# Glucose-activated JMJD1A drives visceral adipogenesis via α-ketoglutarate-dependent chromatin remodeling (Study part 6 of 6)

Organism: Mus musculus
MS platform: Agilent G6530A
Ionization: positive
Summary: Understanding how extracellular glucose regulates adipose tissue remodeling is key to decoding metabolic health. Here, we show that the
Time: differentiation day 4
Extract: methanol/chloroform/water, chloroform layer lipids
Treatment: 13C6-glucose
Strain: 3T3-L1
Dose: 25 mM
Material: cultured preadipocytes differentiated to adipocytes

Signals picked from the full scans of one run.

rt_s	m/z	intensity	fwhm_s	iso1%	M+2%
844	668.579	3.5e2	3	56	-
844	841.746	3.3e2	11	-	-
845	677.619	3.7e2	6	56	-
845	297.244	3.1e2	26	-	-
845	852.750	3.0e2	8	-	-
845	874.754	3.0e2	6	-	-
845	553.505	2.9e2	20	-	-
845	679.627	2.9e2	6	-	-
845	614.570	2.8e2	4	-	-
846	129.101	1.1e3	109	-	-
846	509.492	4.8e2	6	-	-
846	675.613	4.2e2	5	-	-
846	741.649	4.0e2	11	-	-
846	282.276	3.2e2	7	-	-
846	676.621	3.0e2	3	-	-
846	147.065	2.8e2	14	-	-
846	239.146	2.7e2	8	-	-
846	739.648	6.1e2	8	-	-
846	393.289	5.8e2	46	-	-
846	762.651	4.6e2	5	-	-
846	127.148	2.8e2	21	-	-
847	848.746	7.2e2	18	-	-
847	150.025	4.3e2	17	-	-
847	759.635	3.4e2	5	-	-
847	743.654	3.1e2	6	-	-
847	144.105	2.7e2	11	-	-
848	864.762	1.2e3	11	75	-
848	829.724	9.0e2	8	60	24
848	865.758	8.7e2	9	-	-
848	552.501	8.5e2	18	-	-
848	339.345	6.6e2	50	-	-
848	284.294	5.0e2	27	-	-
848	579.524	4.9e2	19	-	-
848	370.346	4.8e2	5	-	-
848	183.086	4.3e2	7	-	-
848	387.276	4.1e2	23	-	-
848	744.587	3.5e2	7	66	-
848	406.218	3.2e2	22	-	-
848	640.587	1.2e3	5	48	22
848	727.564	9.9e2	5	47	-
848	862.748	9.6e2	9	55	-
848	703.634	7.0e2	7	56	-
848	812.726	6.4e2	18	66	-
848	705.641	4.7e2	6	61	69
848	822.735	4.4e2	5	-	-
848	183.090	4.3e2	30	-	-
848	668.589	4.2e2	8	-	-
849	535.496	8.9e2	5	-	-
849	550.551	6.3e2	5	-	-
849	835.735	3.2e2	9	-	-
849	778.665	2.7e2	12	-	-
850	701.625	8.6e2	6	-	-
850	535.502	7.7e2	7	38	-
850	702.630	6.3e2	6	-	-
850	109.075	4.5e2	22	-	-
850	580.527	4.0e2	15	-	-
850	365.356	3.8e2	7	-	-
850	623.561	3.0e2	6	-	-
850	761.648	3.0e2	12	-	-
850	311.312	3.0e2	37	-	-
850	817.706	2.8e2	9	-	-
850	578.521	1.2e3	9	-	-
850	199.170	5.1e2	50	-	-
850	150.028	4.5e2	5	-	-
850	537.492	3.9e2	10	-	-
850	114.091	3.7e2	9	-	-
850	495.526	3.4e2	5	-	-
850	538.490	2.8e2	10	-	-
851	666.601	4.6e2	7	58	-
851	731.656	3.8e2	5	-	-
851	729.653	3.6e2	7	-	-
851	203.126	3.2e2	7	-	-
852	116.106	8.5e2	79	-	-
852	852.767	4.6e2	5	79	47
852	448.280	4.1e2	7	-	-
852	296.242	9.1e2	121	-	-
852	522.564	4.0e2	6	-	-
852	370.352	3.4e2	5	-	-
852	401.292	3.2e2	12	-	-
853	280.160	4.1e2	11	-	-
853	282.280	3.6e2	11	-	-
853	537.568	3.2e2	7	-	-
853	509.548	3.0e2	7	-	-
854	428.379	5.3e2	10	-	-
854	185.116	4.5e2	25	-	-
854	207.158	4.2e2	10	-	-
854	730.653	3.1e2	8	-	-
854	175.159	3.0e2	9	-	-
854	805.708	2.8e2	11	-	-
854	135.102	7.7e2	128	-	-
854	969.825	4.0e2	6	70	-
854	127.113	3.8e2	32	-	-
854	283.265	3.1e2	11	-	-
855	102.128	4.4e2	23	-	-
855	281.210	3.4e2	26	-	-
855	862.763	3.2e2	5	-	-
855	690.624	2.8e2	5	-	-
856	130.160	1.1e3	29	-	-
856	188.129	5.1e2	23	-	-
856	691.631	2.9e2	5	-	-
856	396.351	4.2e2	52	-	-
856	237.181	3.5e2	16	-	-
856	523.502	2.8e2	3	-	-
857	867.771	3.5e2	15	-	-
858	717.653	6.6e2	6	-	-
858	100.111	6.2e2	33	-	-
858	718.650	5.3e2	7	-	-
858	387.274	5.2e2	19	-	-
858	831.735	3.7e2	10	64	34
858	383.351	2.7e2	5	-	-
858	715.644	1.1e3	7	57	-
858	719.656	6.0e2	7	52	68
858	840.758	5.8e2	13	-	-
858	754.652	4.8e2	7	64	-
858	183.087	3.7e2	6	-	-
859	654.587	3.4e2	4	-	-
859	109.103	3.2e2	5	-	-
859	823.743	2.8e2	13	-	-
860	111.091	6.2e2	16	-	-
860	241.172	3.9e2	5	-	-
860	743.666	8.6e2	7	61	-
860	252.187	8.4e2	6	-	-
860	248.164	4.6e2	31	-	-
860	102.128	4.2e2	16	-	-
860	297.243	4.2e2	12	-	-
860	747.678	3.0e2	8	-	-
860	139.116	2.8e2	9	-	-
861	269.218	5.5e2	5	-	-
861	419.315	3.7e2	35	-	-
861	849.756	3.5e2	24	-	-
861	147.070	3.4e2	7	-	-
861	283.261	3.3e2	8	-	-
861	435.320	3.2e2	24	-	-
861	389.270	2.9e2	5	-	-
861	226.195	2.7e2	3	-	-
862	174.127	9.2e2	52	-	-
862	866.772	6.0e2	29	75	-
862	112.077	3.2e2	46	-	-
862	165.078	3.2e2	19	-	-
862	604.540	2.9e2	5	-	-
862	745.671	4.6e2	8	64	-
862	393.296	4.4e2	7	-	-
862	150.028	3.9e2	8	-	-
862	831.743	3.7e2	7	-	-
862	130.086	3.7e2	5	-	-
862	127.080	3.3e2	15	-	-
863	282.277	3.9e2	15	-	-
863	241.213	3.1e2	12	-	-
864	116.109	7.8e2	4	-	-
864	129.054	4.4e2	4	-	-
864	107.070	3.4e2	5	-	-
864	774.678	3.4e2	7	-	-
864	776.687	3.2e2	4	-	-
864	313.332	2.8e2	11	-	-
864	876.790	2.8e2	5	-	-
864	508.578	1.1e3	9	34	-
864	578.623	9.7e2	6	52	-
864	549.492	6.8e2	4	-	-
864	771.688	5.6e2	7	54	-
864	101.066	4.0e2	12	-	-
864	448.288	4.0e2	46	-	-
864	792.679	3.7e2	8	-	-
864	127.085	3.3e2	17	-	-
864	682.602	2.8e2	3	-	-
865	769.685	6.1e2	7	-	-
865	566.590	6.0e2	5	-	-
865	114.111	5.8e2	8	-	-
865	820.730	2.9e2	35	-	-
865	775.701	2.8e2	7	-	-
866	482.955	1.0e3	7	83	-
866	770.678	4.1e2	6	-	-
866	370.347	4.0e2	9	-	-
866	567.604	3.3e2	5	-	-
866	401.287	3.3e2	13	-	-
866	203.122	3.0e2	12	-	-
866	155.070	2.9e2	18	-	-
866	135.104	5.1e2	7	-	-
867	537.519	6.7e2	7	-	-
867	428.381	4.8e2	37	-	-
867	383.326	3.5e2	9	-	-
868	397.365	4.8e2	5	-	-
868	280.163	4.3e2	5	-	-
868	538.530	3.6e2	7	-	-
868	730.654	3.0e2	7	-	-
868	732.666	3.0e2	3	75	-
869	668.612	5.9e2	8	52	32
870	551.505	3.5e2	13	-	-
870	792.691	2.8e2	3	-	-
870	758.688	4.2e2	5	-	-
870	199.171	3.4e2	11	-	-
871	241.173	4.1e2	7	-	-
871	115.077	2.9e2	34	-	-
871	226.198	2.7e2	19	-	-
872	130.159	1.1e3	28	-	-
872	756.675	4.7e2	5	-	-
872	757.679	4.3e2	7	-	-
872	788.675	1.2e3	9	47	-
872	202.145	4.1e2	9	-	-
873	142.121	6.6e2	16	-	-
873	414.303	6.6e2	86	-	-
